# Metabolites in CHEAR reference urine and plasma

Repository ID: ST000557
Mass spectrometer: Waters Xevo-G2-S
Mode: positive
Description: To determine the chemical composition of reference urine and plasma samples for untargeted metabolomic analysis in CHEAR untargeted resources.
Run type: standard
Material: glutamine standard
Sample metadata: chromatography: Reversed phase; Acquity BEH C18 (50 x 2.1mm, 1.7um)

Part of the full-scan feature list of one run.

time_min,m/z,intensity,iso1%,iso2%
5.12,187.964,3.1e2,-,-
5.12,205.972,2.8e2,-,-
5.12,140.962,2.6e2,-,-
5.12,252.005,2.3e2,-,-
5.13,259.031,4.8e2,-,-
5.13,113.965,4.6e2,-,-
5.13,130.973,4.4e2,-,-
5.13,157.999,4.0e2,-,-
5.13,154.072,2.6e2,-,-
5.13,397.184,2.3e2,-,-
5.15,255.945,9.4e2,-,-
5.15,578.233,9.0e2,-,-
5.15,178.130,7.7e2,-,-
5.15,275.053,6.9e2,-,-
5.15,332.010,6.7e2,-,-
5.15,144.979,5.5e2,-,-
5.15,349.183,4.4e2,-,-
5.15,501.137,3.5e2,-,-
5.15,269.991,3.0e2,-,-
5.15,172.977,3.0e2,-,-
5.15,399.031,2.6e2,-,-
5.15,111.516,2.6e2,-,-
5.15,356.870,2.2e2,-,-
5.17,290.026,1.4e3,-,-
5.17,254.051,4.1e2,-,-
5.17,220.933,4.1e2,-,-
5.17,388.036,3.0e2,-,-
5.17,391.070,2.7e2,-,-
5.17,364.024,1.8e2,-,-
5.18,138.992,9.0e2,-,-
5.18,303.892,7.4e2,-,-
5.18,556.165,5.7e2,-,-
5.18,114.972,5.6e2,-,-
5.18,81.523,5.2e2,-,-
5.18,175.028,4.7e2,-,-
5.18,272.002,4.2e2,-,-
5.18,149.956,3.5e2,-,-
5.18,559.275,3.5e2,-,-
5.18,1113.618,3.3e2,-,-
5.18,177.960,3.0e2,-,-
